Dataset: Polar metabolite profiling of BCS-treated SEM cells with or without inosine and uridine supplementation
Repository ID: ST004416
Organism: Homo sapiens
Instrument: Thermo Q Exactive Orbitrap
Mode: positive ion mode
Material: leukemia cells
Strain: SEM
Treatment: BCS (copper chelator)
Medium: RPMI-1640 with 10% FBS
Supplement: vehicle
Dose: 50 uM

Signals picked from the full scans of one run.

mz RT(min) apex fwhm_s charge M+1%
554.116 6.32 1.5e5 22 - -
344.134 6.32 1.5e5 15 - -
336.165 6.32 1.2e5 7 - -
170.081 6.32 1.1e5 25 - -
188.055 6.32 1.1e5 15 - -
354.103 6.32 1.1e5 14 - -
195.061 6.32 8.8e4 13 - -
282.083 6.34 8.8e5 16 - -
261.144 6.34 4.7e5 17 - -
447.055 6.34 4.6e5 17 - -
116.067 6.34 4.3e5 21 - -
190.107 6.34 3.7e5 20 - -
187.108 6.34 3.3e5 17 - -
278.123 6.34 3.3e5 17 - -
380.144 6.34 3.2e5 21 - -
386.169 6.34 3.1e5 18 - -
575.130 6.34 3.1e5 17 - -
182.048 6.34 3.0e5 16 - -
217.118 6.34 2.9e5 17 - -
453.174 6.34 2.9e5 17 - -
347.097 6.34 2.8e5 17 - -
326.084 6.34 2.8e5 29 - -
157.061 6.34 2.6e5 16 - -
263.187 6.34 2.2e5 15 - -
538.005 6.34 1.9e5 16 - -
480.115 6.34 1.9e5 16 - -
258.108 6.34 1.7e5 15 - -
245.055 6.34 1.6e5 13 - -
267.047 6.34 1.5e5 15 - -
144.066 6.34 1.4e5 61 - -
320.067 6.34 1.3e5 21 - -
228.098 6.34 1.1e5 14 - -
429.044 6.34 1.1e5 13 - -
463.088 6.36 7.3e5 18 - -
233.066 6.36 7.0e5 16 - -
228.086 6.36 6.3e5 5 - -
555.112 6.36 5.9e5 18 - -
263.091 6.36 5.6e5 18 - -
155.010 6.36 5.1e5 17 - -
194.048 6.36 4.9e5 17 - -
257.077 6.36 4.8e5 17 - -
441.103 6.36 4.6e5 22 - -
323.108 6.36 4.5e5 22 - -
275.087 6.36 4.3e5 7 - -
188.092 6.36 2.8e5 24 - -
221.113 6.36 2.6e5 10 - -
217.082 6.36 2.1e5 22 - -
462.092 6.36 2.1e5 17 - -
184.060 6.36 1.9e5 31 - -
387.103 6.36 1.9e5 14 - -
179.034 6.36 1.9e5 10 - -
293.097 6.36 1.7e5 13 - -
247.093 6.36 1.7e5 10 - -
331.137 6.36 1.7e5 23 - -
437.092 6.36 1.6e5 28 - -
201.040 6.36 1.6e5 20 - -
225.039 6.36 1.5e5 17 - -
283.175 6.36 1.5e5 88 - -
462.162 6.36 1.5e5 12 - -
266.084 6.36 1.5e5 15 - -
223.101 6.36 1.4e5 12 - -
303.082 6.36 1.4e5 15 - -
290.269 6.36 1.4e5 85 - -
388.254 6.36 1.3e5 12 - -
192.117 6.36 1.3e5 15 - -
204.044 6.36 1.1e5 12 - -
446.981 6.36 1.1e5 5 - -
297.081 6.36 1.0e5 16 - -
289.072 6.38 7.3e5 27 1 11
185.092 6.38 7.1e5 5 - -
424.089 6.38 6.7e5 28 - -
119.049 6.38 6.4e5 20 - -
141.018 6.38 4.1e5 20 - -
183.029 6.38 3.9e5 18 - -
144.096 6.38 3.0e5 17 - -
87.044 6.38 2.7e5 22 - -
155.034 6.38 2.6e5 18 - -
119.086 6.38 2.3e5 119 - -
390.120 6.38 2.3e5 25 - -
276.071 6.38 2.2e5 6 - -
103.039 6.38 2.0e5 27 - -
300.201 6.38 1.8e5 144 - -
203.055 6.38 1.6e5 23 - -
97.028 6.38 1.6e5 15 - -
394.170 6.38 1.5e5 9 - -
160.097 6.38 1.5e5 23 - -
231.098 6.38 1.5e5 6 - -
242.066 6.38 1.3e5 16 - -
171.029 6.38 1.3e5 9 - -
247.057 6.38 1.2e5 10 - -
84.508 6.38 1.2e5 6 - -
203.062 6.38 1.1e5 10 - -
242.175 6.38 1.1e5 66 - -
156.075 6.40 7.8e5 17 - -
147.044 6.40 6.7e5 18 - -
209.044 6.40 4.8e5 23 - -
149.044 6.40 4.2e5 20 - -
142.096 6.40 3.4e5 17 - -
113.023 6.40 3.3e5 18 - -
118.065 6.40 2.8e5 17 - -
